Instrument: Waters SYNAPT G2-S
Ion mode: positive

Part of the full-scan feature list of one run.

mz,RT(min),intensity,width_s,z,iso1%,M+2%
943.525,6.84,9.4e4,4,1,46,-
1169.377,6.87,8.0e3,6,1,63,-
1181.583,7.04,8.5e3,9,-,-,-
1069.556,7.09,1.6e4,3,1,57,19
376.259,7.19,8.4e3,3,-,-,-
230.248,7.26,1.9e4,6,1,16,-
453.167,7.41,1.3e4,3,-,-,-
268.264,7.51,7.8e3,4,-,-,-
149.060,7.56,8.4e3,4,-,-,-
354.285,7.64,1.2e4,4,-,-,-
304.300,7.73,2.8e4,4,1,22,-
258.279,7.75,1.5e4,4,1,18,-
494.324,7.76,9.2e3,3,1,27,-
568.340,7.90,6.6e3,4,1,32,-
478.293,7.93,2.1e4,3,1,21,-
520.340,7.95,3.8e5,4,1,25,-
542.322,7.95,3.1e4,5,-,-,-
332.331,8.03,1.0e5,4,1,21,2
365.136,8.11,1.1e4,6,1,22,-
332.331,8.15,4.9e5,4,1,21,2
240.269,8.15,9.5e3,4,1,18,-
402.358,8.16,2.6e4,4,1,26,3
399.251,8.16,2.1e4,3,-,-,-
437.206,8.16,8.6e3,3,-,-,-
496.340,8.18,1.9e5,3,1,22,-
489.209,8.18,1.3e4,3,1,25,-
505.183,8.18,1.1e4,3,1,27,-
644.458,8.18,1.0e4,8,1,35,8
518.322,8.18,1.0e4,4,-,-,-
688.483,8.18,8.1e3,7,1,34,10
335.126,8.20,1.5e4,3,-,-,-
351.099,8.20,1.0e4,4,-,-,-
600.432,8.22,1.1e4,10,1,30,-
517.335,8.22,1.1e4,4,1,28,-
556.405,8.22,8.2e3,9,1,31,6
495.353,8.22,7.0e3,4,-,-,-
284.331,8.23,5.0e4,4,1,17,-
301.141,8.27,6.5e3,5,-,-,-
522.355,8.32,4.7e4,3,1,27,4
326.378,8.32,2.9e4,3,1,22,2
482.360,8.34,2.0e4,4,1,27,-
360.363,8.42,2.2e4,4,1,27,4
360.362,8.52,1.1e5,4,1,24,2
430.389,8.57,1.5e4,4,1,26,-
312.363,8.63,7.8e3,6,1,23,-
600.467,8.74,7.0e3,6,1,31,-
556.440,8.75,1.0e4,4,-,-,-
468.389,8.77,1.3e4,3,1,18,-
512.415,8.77,1.1e4,3,1,28,-
524.370,8.77,9.1e3,4,1,23,-
363.310,8.79,1.3e4,4,1,20,-
407.336,8.79,8.9e3,3,1,21,-
269.099,8.86,1.4e4,5,1,16,-
388.393,8.86,7.3e3,5,1,36,-
526.431,9.04,7.3e3,4,1,31,-
377.326,9.06,9.7e3,4,1,26,-
421.352,9.06,7.5e3,4,1,27,-
792.589,9.11,8.8e3,8,1,52,11
726.535,9.29,9.1e3,7,1,44,11
770.562,9.29,6.7e3,8,1,50,15
682.509,9.31,9.8e3,7,1,34,10
638.483,9.32,8.1e3,6,1,36,9
391.341,9.32,7.6e3,4,-,-,-
368.425,9.39,6.9e3,6,1,25,-
429.240,9.93,3.1e4,5,1,25,10
413.266,9.93,2.8e4,5,1,23,-
393.298,9.95,1.3e4,5,1,26,-
550.628,10.35,6.6e4,9,1,38,7
457.271,10.38,8.8e3,18,-,-,-
441.297,10.43,8.7e3,18,-,-,-
870.650,10.57,7.3e3,8,1,46,14
826.624,10.62,1.0e4,8,1,52,12
509.323,10.63,5.4e4,4,1,24,10
493.350,10.63,2.6e4,4,1,28,5
327.253,10.63,1.5e4,4,1,15,-
488.394,10.63,1.0e4,4,1,30,-
782.598,10.69,1.2e4,9,1,39,10
738.571,10.74,8.7e3,11,1,42,14
593.417,11.02,6.8e3,8,1,31,14
663.453,11.09,1.4e4,8,1,43,10
685.435,11.09,9.0e3,8,1,48,11
701.408,11.09,8.4e3,8,1,44,21
537.355,11.54,8.7e4,6,1,28,10
521.381,11.54,3.9e4,6,1,30,5
516.425,11.54,2.8e4,5,1,27,7
355.284,11.54,1.4e4,5,1,24,-
1019.773,11.54,8.7e3,5,1,63,18
327.253,11.54,6.7e3,6,-,-,-
522.597,12.50,1.3e4,7,1,38,9
565.386,12.83,5.3e4,6,1,31,11
549.412,12.83,2.2e4,6,1,31,5
544.456,12.83,1.6e4,6,1,32,7
355.284,12.83,7.4e3,6,1,25,-
818.604,12.85,1.2e4,16,1,50,15
792.589,12.93,6.6e4,14,1,46,11
1101.714,13.15,4.4e4,6,-,-,-
1097.604,13.15,3.9e4,5,-,-,-
1166.133,13.15,3.2e4,6,-,-,-
1040.455,13.15,2.6e4,6,-,-,-
1040.575,13.15,1.8e4,6,-,-,-
1039.456,13.15,1.8e4,6,-,-,-
1097.952,13.15,1.6e4,6,-,-,-
1112.430,13.15,1.5e4,7,-,-,-
1169.945,13.15,1.0e4,6,-,-,-
1036.852,13.17,4.4e4,5,-,-,-
982.278,13.17,3.4e4,6,-,-,-
1169.392,13.17,3.2e4,6,-,-,-
1097.840,13.17,3.1e4,6,-,-,-
1100.653,13.17,2.8e4,6,-,-,-
1040.290,13.17,2.1e4,7,-,-,-
1040.243,13.17,2.0e4,7,-,-,-
1097.656,13.17,1.9e4,6,-,-,-
1101.472,13.17,1.8e4,6,-,-,-
1100.548,13.17,1.7e4,6,-,-,-
1169.316,13.17,1.5e4,6,-,-,-
985.851,13.17,1.3e4,6,-,-,-
1170.072,13.17,1.1e4,9,-,-,-
1101.836,13.17,1.0e4,8,-,-,-
1036.614,13.20,3.6e4,7,-,-,-
1166.262,13.20,3.4e4,6,-,-,-
1039.556,13.20,3.2e4,9,-,-,-
1039.630,13.20,2.9e4,6,-,-,-
1036.733,13.20,2.0e4,6,-,-,-
1170.140,13.20,1.8e4,10,-,-,-
1039.681,13.20,1.8e4,6,3,119,-
985.746,13.20,1.6e4,7,-,-,-
1040.512,13.20,1.5e4,6,-,-,-
1101.431,13.20,1.4e4,7,-,-,-
1039.279,13.20,1.1e4,7,-,-,-
1036.682,13.22,2.9e4,6,-,-,-
1097.724,13.22,1.9e4,6,-,-,-
1170.021,13.22,1.8e4,6,-,-,-
982.383,13.22,1.6e4,6,-,-,-
1170.263,13.22,1.6e4,7,-,-,-
985.534,13.22,8.2e3,7,-,-,-
935.666,13.25,1.7e4,11,-,-,-
